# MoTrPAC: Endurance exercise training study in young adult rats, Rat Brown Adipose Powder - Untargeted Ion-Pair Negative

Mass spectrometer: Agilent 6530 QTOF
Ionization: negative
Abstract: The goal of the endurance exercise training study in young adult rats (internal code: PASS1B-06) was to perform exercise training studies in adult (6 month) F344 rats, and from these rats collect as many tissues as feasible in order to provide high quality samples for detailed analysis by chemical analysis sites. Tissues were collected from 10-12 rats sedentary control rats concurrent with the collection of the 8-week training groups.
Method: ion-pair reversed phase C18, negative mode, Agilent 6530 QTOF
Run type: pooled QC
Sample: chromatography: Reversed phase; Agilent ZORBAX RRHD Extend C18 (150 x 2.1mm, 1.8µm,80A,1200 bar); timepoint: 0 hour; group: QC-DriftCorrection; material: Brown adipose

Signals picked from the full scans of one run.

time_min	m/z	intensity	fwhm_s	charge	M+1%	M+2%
15.19	679.245	3.5e3	4	-	-	-
15.19	1081.718	2.9e3	10	-	-	-
15.19	764.225	2.4e3	7	-	-	-
15.19	1166.696	2.1e3	10	-	-	-
15.19	1019.020	2.0e3	10	-	-	-
15.20	438.268	5.2e3	5	1	47	-
15.20	911.765	4.9e3	9	-	-	-
15.20	231.943	4.3e3	7	-	-	-
15.22	886.212	7.1e3	5	-	-	-
15.22	502.294	5.2e3	6	-	-	-
15.22	1056.165	4.7e3	5	-	-	-
15.22	386.195	3.5e3	4	-	-	-
15.22	719.275	3.2e3	5	-	-	-
15.22	398.327	2.7e3	6	-	-	-
15.22	570.323	2.6e3	7	-	-	-
15.22	593.305	2.6e3	5	-	-	-
15.22	383.224	2.1e3	4	-	-	-
15.24	801.234	9.0e3	5	1	33	-
15.24	458.349	8.9e3	6	1	25	9
15.24	563.272	8.1e3	5	-	-	-
15.24	604.363	7.8e3	6	-	-	-
15.24	425.258	7.0e3	5	-	-	-
15.24	585.305	6.5e3	7	1	38	-
15.24	461.323	5.6e3	7	1	29	-
15.24	549.320	5.5e3	6	-	-	-
15.24	648.249	5.3e3	4	-	-	-
15.24	971.188	5.1e3	5	1	39	-
15.24	316.921	4.4e3	13	-	-	-
15.24	713.354	3.8e3	4	-	-	-
15.24	692.315	3.4e3	5	1	39	-
15.24	461.364	3.3e3	5	-	-	-
15.24	673.368	3.1e3	6	1	67	-
15.24	733.227	3.1e3	4	-	-	-
15.24	161.093	3.0e3	6	-	-	-
15.24	205.083	2.8e3	5	-	-	-
15.24	940.625	2.5e3	3	-	-	-
15.24	818.204	2.1e3	4	-	-	-
15.25	687.384	8.7e3	5	1	36	-
15.25	753.291	8.2e3	5	1	23	-
15.25	924.371	7.2e3	5	1	46	-
15.25	838.269	6.4e3	5	1	27	-
15.25	469.285	4.7e3	5	-	-	-
15.25	923.248	4.1e3	4	-	-	-
15.25	460.284	3.9e3	6	-	-	-
15.25	382.255	3.3e3	9	-	-	-
15.25	1008.223	3.0e3	4	-	-	-
15.25	684.408	3.0e3	5	-	-	-
15.25	1093.200	2.5e3	4	-	-	-
15.25	482.336	2.1e3	5	-	-	-
15.27	622.234	8.1e3	5	-	-	-
15.27	1019.652	6.2e3	5	1	58	-
15.27	707.212	6.1e3	4	-	-	-
15.27	973.628	4.2e3	4	-	-	-
15.27	528.474	3.8e3	20	1	43	-
15.27	792.190	3.2e3	5	-	-	-
15.27	983.213	2.8e3	3	1	42	-
15.27	1163.646	2.6e3	4	-	-	-
15.27	1126.611	2.6e3	5	-	-	-
15.27	513.311	2.5e3	5	-	-	-
15.27	1041.633	2.2e3	8	-	-	-
15.27	877.167	2.0e3	4	-	-	-
15.29	1032.588	9.2e3	6	1	60	15
15.29	1078.670	6.7e3	4	1	53	-
15.29	1117.567	5.0e3	4	-	-	-
15.29	515.276	3.5e3	5	-	-	-
15.29	905.567	2.4e3	7	-	-	-
15.29	727.413	2.1e3	10	-	-	-
15.30	359.220	7.5e3	5	-	-	-
15.30	362.196	7.0e3	5	-	-	-
15.30	540.331	5.7e3	5	1	48	-
15.30	534.282	5.5e3	5	1	31	-
15.30	530.303	2.8e3	5	-	-	-
15.30	1131.679	2.8e3	4	1	54	-
15.30	385.271	2.6e3	5	-	-	-
15.30	718.353	2.4e3	8	1	49	-
15.30	382.295	2.3e3	6	-	-	-
15.32	455.411	5.4e3	4	-	-	-
15.32	1134.656	4.5e3	6	1	54	-
15.32	721.327	3.3e3	8	-	-	-
15.32	664.416	2.2e3	5	-	-	-
15.34	472.232	1.0e4	6	1	29	-
15.34	806.502	4.5e3	8	-	-	-
15.34	807.507	4.1e3	6	1	48	-
15.34	820.517	3.5e3	9	1	60	-
15.34	724.301	3.5e3	7	1	33	-
15.34	904.568	2.4e3	6	-	-	-
15.34	982.671	2.3e3	5	-	-	-
15.34	394.183	2.3e3	6	-	-	-
15.34	502.374	2.3e3	10	-	-	-
15.35	982.210	9.1e3	10	-	-	-
15.35	1045.666	8.7e3	6	1	63	25
15.35	351.221	7.3e3	5	-	-	-
15.35	484.365	7.3e3	6	1	36	-
15.35	950.386	6.1e3	6	1	49	-
15.35	487.340	4.7e3	5	-	-	-
15.35	608.354	3.8e3	7	-	-	-
15.35	1067.648	3.6e3	6	1	61	-
15.35	568.347	3.1e3	5	-	-	-
15.35	1152.626	2.9e3	4	1	71	-
15.35	352.243	2.7e3	10	-	-	-
15.35	405.223	2.6e3	5	-	-	-
15.35	569.345	2.5e3	7	-	-	-
15.35	265.217	2.5e3	5	-	-	-
15.37	1067.186	6.3e3	5	-	-	-
15.37	742.272	4.0e3	6	-	-	-
15.37	381.246	3.6e3	9	-	-	-
15.37	1152.163	3.1e3	11	1	50	-
15.37	704.297	3.0e3	4	-	-	-
15.37	1026.318	2.8e3	7	1	58	-
15.37	424.343	2.1e3	6	-	-	-
15.39	1058.603	8.1e3	6	1	57	20
15.39	1143.582	4.0e3	6	1	73	27
15.39	966.641	2.8e3	4	1	72	-
15.40	818.204	9.7e3	6	1	29	-
15.40	957.597	8.7e3	5	1	52	-
15.40	541.291	4.6e3	5	1	46	-
15.40	979.577	4.6e3	4	1	84	-
15.40	363.222	4.1e3	4	-	-	-
15.40	1073.136	3.4e3	7	-	-	-
15.40	481.305	2.9e3	4	-	-	-
15.42	1084.619	7.9e3	4	1	49	-
15.42	665.340	6.9e3	6	1	34	-
15.42	903.182	6.1e3	6	1	35	-
15.42	662.366	5.6e3	6	1	41	15
15.42	988.160	4.6e3	7	1	24	-
15.42	1163.646	4.5e3	7	1	78	26
15.42	1169.598	4.1e3	5	1	55	21
15.42	1064.553	2.7e3	5	-	-	-
15.42	566.351	2.7e3	5	-	-	-
15.42	630.376	2.3e3	9	-	-	-
15.42	1158.114	2.2e3	7	1	37	-
15.44	774.566	8.0e3	5	1	49	-
15.44	1104.683	7.5e3	5	1	60	25
15.44	1189.664	4.3e3	4	1	43	-
15.44	435.252	3.8e3	8	-	-	-
15.44	498.248	3.5e3	7	1	31	-
15.44	529.429	2.8e3	7	-	-	-
15.44	506.325	2.1e3	5	-	-	-
15.45	923.248	9.9e3	7	1	40	10
15.45	1008.224	7.9e3	6	1	36	-
15.45	729.387	7.3e3	6	1	43	-
15.45	507.442	5.9e3	5	-	-	-
15.45	1093.203	5.6e3	6	1	34	-
15.45	748.550	4.8e3	6	1	44	-
15.45	633.353	4.1e3	7	1	41	-
15.45	1178.178	4.0e3	6	1	39	-
15.45	1052.335	3.4e3	11	-	-	-
15.45	417.224	3.2e3	6	-	-	-
15.45	420.199	3.1e3	5	-	-	-
15.45	821.435	2.8e3	5	1	65	-
15.47	395.248	6.0e3	5	-	-	-
15.47	848.579	6.0e3	4	-	-	-
15.47	826.787	4.2e3	5	-	-	-
15.47	911.764	3.9e3	6	-	-	-
15.47	435.130	3.0e3	5	-	-	-
15.47	603.435	2.9e3	5	-	-	-
15.47	457.400	2.8e3	6	-	-	-
15.49	822.569	4.9e3	4	-	-	-
15.49	511.304	4.3e3	5	-	-	-
15.49	655.473	3.9e3	4	-	-	-
15.49	677.455	3.8e3	4	-	-	-
15.49	494.214	2.4e3	5	-	-	-
15.49	509.146	2.3e3	4	-	-	-
15.50	413.292	5.6e3	5	-	-	-
15.52	1094.653	7.6e3	5	1	56	22
15.52	1194.163	7.3e3	8	1	29	-
15.52	1120.667	5.4e3	6	1	45	-
15.52	439.274	5.3e3	5	1	29	15
15.52	1179.630	3.3e3	6	1	62	-
15.52	576.363	2.6e3	14	-	-	-
15.52	911.494	2.2e3	5	-	-	-
15.54	766.301	4.8e3	5	1	38	-
15.54	763.326	3.8e3	5	-	-	-
15.54	640.346	2.4e3	7	-	-	-
15.54	740.473	2.2e3	7	-	-	-
15.54	424.391	2.0e3	6	-	-	-
15.54	526.458	2.0e3	11	-	-	-
15.55	1109.185	1.0e4	8	1	33	10
15.55	483.300	5.3e3	5	-	-	-
15.55	743.446	5.1e3	8	1	34	-
15.55	1058.594	5.0e3	5	1	67	-
15.55	499.279	3.1e3	6	1	35	-
15.55	518.288	2.7e3	6	-	-	-
15.57	606.239	7.2e3	6	1	24	-
15.57	691.216	6.2e3	6	1	23	-
15.57	798.565	5.7e3	5	1	36	-
15.57	925.540	5.0e3	4	-	-	-
15.57	527.328	2.9e3	6	-	-	-
15.59	538.351	9.0e3	6	1	39	-
15.59	470.214	7.4e3	5	1	24	-
15.59	467.240	5.2e3	6	1	32	-
15.59	485.145	5.0e3	6	-	-	-
15.59	544.282	4.9e3	18	-	-	-
15.59	776.192	3.8e3	5	-	-	-
15.59	861.170	3.1e3	6	-	-	-
15.59	626.306	3.0e3	6	-	-	-
15.59	714.432	2.8e3	4	-	-	-
15.59	824.588	2.6e3	8	1	56	-
15.59	946.148	2.4e3	6	-	-	-
15.59	487.141	2.2e3	6	-	-	-
15.59	708.442	2.0e3	7	-	-	-
15.60	737.489	3.5e3	5	1	62	-
15.60	358.296	3.2e3	4	-	-	-
15.60	504.310	2.9e3	7	-	-	-
15.60	482.169	2.9e3	4	-	-	-
15.60	796.258	2.8e3	5	-	-	-
15.60	606.377	2.7e3	6	-	-	-
15.60	464.289	2.6e3	5	-	-	-
15.60	708.396	2.5e3	7	1	57	-
15.60	711.282	2.4e3	7	-	-	-
15.62	631.259	7.6e3	5	-	-	-
15.62	466.295	6.5e3	6	1	41	-
15.62	609.352	6.5e3	5	1	46	-
15.62	716.237	6.4e3	5	-	-	-
15.62	801.217	4.6e3	5	-	-	-
15.62	594.342	4.6e3	5	-	-	-
15.62	886.192	2.9e3	5	-	-	-
15.62	546.284	2.7e3	9	-	-	-
15.62	520.314	2.6e3	6	-	-	-
15.62	971.172	2.6e3	5	-	-	-
15.62	1056.146	2.3e3	6	-	-	-
15.62	558.258	2.0e3	5	-	-	-
15.64	605.454	7.9e3	3	-	-	-
15.64	656.315	7.0e3	7	1	32	-
15.64	475.246	5.4e3	4	-	-	-
15.64	699.384	2.5e3	6	1	52	-
15.64	560.226	2.2e3	4	-	-	-
15.64	505.371	2.1e3	5	-	-	-
15.64	645.198	2.1e3	4	-	-	-
15.65	547.277	8.4e3	7	-	-	-
15.65	717.235	6.5e3	6	1	30	-
15.65	741.292	4.6e3	7	-	-	-
15.65	802.212	4.5e3	7	1	34	-
15.65	911.248	4.1e3	7	1	38	-
15.65	887.190	3.8e3	7	1	30	-
15.65	996.225	3.6e3	7	1	44	-
15.65	1081.202	2.7e3	7	1	34	-
15.67	663.458	9.9e3	5	1	46	-
15.67	461.144	9.2e3	7	1	26	43
15.67	666.433	8.9e3	5	1	45	-
15.67	449.188	8.5e3	6	1	25	-
15.67	788.582	7.3e3	4	1	59	21
15.67	632.257	6.9e3	6	1	29	-
15.67	544.283	4.7e3	18	-	-	-
15.67	609.527	4.2e3	6	1	59	20
15.67	774.564	4.1e3	6	1	49	-
15.67	402.298	4.1e3	29	-	-	-
15.67	972.165	3.9e3	6	1	31	-
15.67	531.192	3.1e3	5	-	-	-
15.67	1057.145	2.7e3	7	-	-	-
15.67	1166.179	2.4e3	8	-	-	-
15.67	748.437	2.4e3	4	-	-	-
15.67	678.394	2.4e3	5	-	-	-
15.67	1142.122	2.4e3	7	-	-	-
15.67	525.242	2.0e3	6	-	-	-
15.69	883.677	6.3e3	4	1	70	-
15.69	826.269	5.5e3	9	1	32	-
15.69	680.297	4.5e3	6	-	-	-
15.69	765.275	3.1e3	5	1	37	-
15.69	528.217	3.1e3	5	-	-	-
15.69	850.252	2.3e3	7	-	-	-
15.69	384.236	2.1e3	7	-	-	-
15.70	567.342	3.2e3	6	-	-	-
15.70	868.064	2.8e3	12	-	-	-
15.70	458.170	2.6e3	6	-	-	-
15.70	651.079	2.6e3	24	-	-	-
15.70	736.057	2.5e3	14	-	-	-
15.72	911.764	1.0e4	21	-	-	-
15.72	996.742	9.7e3	20	-	-	-
15.72	1081.719	8.9e3	18	-	-	-
15.72	631.471	3.8e3	4	-	-	-
15.72	416.284	3.4e3	6	-	-	-
15.72	1038.019	2.9e3	21	-	-	-
15.72	953.041	2.6e3	21	1	32	-
15.72	665.095	2.2e3	23	-	-	-
15.74	626.349	3.1e3	5	-	-	-
15.74	577.308	2.5e3	5	-	-	-
15.74	495.301	2.2e3	61	-	-	-
15.74	580.117	2.2e3	22	-	-	-
15.75	411.252	9.9e3	5	1	28	-
15.75	650.265	4.0e3	6	-	-	-
15.75	735.243	4.0e3	5	1	28	-
15.75	706.311	3.1e3	6	1	31	-
15.75	820.220	3.1e3	5	1	36	-
15.75	387.286	2.5e3	6	-	-	-
15.75	511.158	2.5e3	4	-	-	-
15.77	565.288	6.2e3	6	1	36	-
15.77	540.367	5.2e3	6	1	39	-
15.77	852.611	4.5e3	4	1	78	-
15.77	805.440	4.5e3	5	-	-	-
15.77	384.312	3.3e3	7	-	-	-
15.77	450.299	2.9e3	6	-	-	-
15.77	409.265	2.2e3	4	-	-	-
15.77	496.229	2.2e3	6	-	-	-
15.77	990.175	2.1e3	4	-	-	-
15.77	628.323	2.0e3	6	-	-	-
15.79	1180.194	8.6e3	8	1	36	14
15.79	1108.714	7.5e3	5	1	55	18
15.79	667.356	6.9e3	5	-	-	-
15.79	664.382	5.3e3	6	1	35	-
15.79	1193.694	4.0e3	5	1	76	-
15.80	472.244	3.1e3	7	-	-	-
15.80	834.531	2.7e3	7	1	51	-
15.80	349.236	2.4e3	6	-	-	-
15.80	1051.515	2.4e3	5	1	48	-
15.84	974.384	3.8e3	6	1	47	25
15.84	1059.363	2.9e3	5	1	45	-
15.84	431.313	2.0e3	4	-	-	-
15.85	231.944	5.7e3	23	-	-	-
15.85	596.355	2.9e3	8	-	-	-
15.85	597.358	2.3e3	4	-	-	-
15.85	548.345	2.1e3	10	-	-	-
15.87	602.348	6.8e3	6	-	-	-
15.87	1166.697	6.7e3	17	1	17	-
15.87	610.372	6.1e3	7	1	59	19
15.87	569.357	5.7e3	9	1	37	-
15.87	566.381	2.8e3	8	-	-	-
15.89	316.921	5.6e3	25	-	-	-
15.89	250.145	4.6e3	6	-	-	-
15.89	755.446	3.8e3	5	1	34	-
15.89	481.123	3.0e3	24	-	-	-
15.89	566.101	2.7e3	24	-	-	-
15.89	712.439	2.5e3	7	1	47	-
15.89	701.397	2.4e3	7	-	-	-
15.89	800.391	2.3e3	5	-	-	-
15.90	715.416	9.7e3	5	1	36	-
15.90	1122.995	2.8e3	21	-	-	-
15.92	744.287	8.9e3	5	1	23	-
15.92	390.227	8.0e3	5	1	26	-
15.92	387.251	7.5e3	5	1	30	-
15.92	829.265	6.5e3	5	-	-	-
15.92	914.244	4.9e3	4	1	38	-
15.92	999.220	4.8e3	4	-	-	-
15.92	1084.197	4.1e3	4	-	-	-
15.92	1054.350	3.8e3	6	1	48	27
15.92	390.311	2.9e3	9	-	-	-
15.92	1169.175	2.7e3	4	-	-	-
15.92	62.987	2.6e3	22	-	-	-
15.92	821.449	2.2e3	6	-	-	-
15.94	905.198	9.8e3	5	1	30	-
15.94	990.175	9.6e3	4	-	-	-
15.94	486.380	6.4e3	7	1	31	-
15.94	1160.130	5.4e3	4	-	-	-
15.94	1075.153	5.4e3	4	-	-	-
15.94	489.356	3.9e3	6	1	37	-
15.94	491.323	2.1e3	18	-	-	-
15.95	983.607	4.7e3	3	-	-	-
15.95	970.671	4.5e3	4	1	77	-
15.97	543.306	6.9e3	6	-	-	-
15.97	1173.627	6.5e3	5	1	59	-
15.97	828.612	4.7e3	5	1	35	-
15.97	1075.713	4.0e3	6	1	62	-
15.97	647.292	3.3e3	6	1	39	-
15.97	644.317	2.8e3	6	1	50	-
15.99	437.268	5.8e3	8	1	28	-
15.99	500.263	4.5e3	7	1	29	-
15.99	835.547	4.2e3	6	1	58	-
15.99	834.533	4.1e3	13	-	-	-
15.99	848.548	3.2e3	13	-	-	-
16.00	1190.720	5.8e3	6	1	85	28
16.00	749.358	5.8e3	6	1	34	11
16.00	143.991	4.6e3	30	-	-	-
16.00	558.332	4.5e3	7	1	27	47
16.00	746.384	4.3e3	6	1	37	-
16.00	1187.746	3.3e3	5	1	71	-
16.00	610.405	3.1e3	6	-	-	-
16.00	441.250	2.0e3	4	-	-	-
16.02	569.365	3.9e3	8	-	-	-
16.02	878.628	2.0e3	4	-	-	-
16.02	578.366	2.0e3	9	-	-	-
16.04	293.248	2.7e3	5	-	-	-
16.04	523.328	2.6e3	5	-	-	-
16.05	506.325	6.4e3	6	1	42	-
16.05	752.332	4.2e3	11	1	37	-
16.05	391.252	2.3e3	6	-	-	-
16.07	945.576	3.9e3	5	1	57	-
16.07	1056.819	3.8e3	5	1	70	26
16.07	942.601	2.2e3	5	-	-	-
16.07	837.311	2.1e3	10	-	-	-
16.09	419.240	1.0e4	7	1	23	-
16.09	615.458	8.4e3	5	1	44	-
16.09	618.432	4.7e3	6	-	-	-
16.09	811.677	4.5e3	4	1	44	-
16.09	948.552	2.4e3	6	1	64	-
16.09	504.217	2.3e3	7	-	-	-
16.10	437.144	7.0e3	7	1	26	37
16.10	425.188	4.8e3	6	1	28	-
16.10	612.352	4.5e3	9	-	-	-
16.10	549.343	4.3e3	6	1	32	-
16.10	630.386	2.3e3	7	-	-	-
16.12	611.368	7.8e3	6	-	-	-
16.12	608.393	4.9e3	7	1	38	-
16.12	589.389	3.6e3	92	-	-	-
16.12	1051.517	2.3e3	14	1	66	-
16.12	434.169	2.3e3	9	-	-	-
16.12	613.348	2.2e3	4	-	-	-
16.12	696.345	2.1e3	5	-	-	-
16.14	130.944	5.4e3	30	-	-	-
16.14	568.317	2.1e3	34	-	-	-
16.15	537.489	1.0e4	5	1	41	10
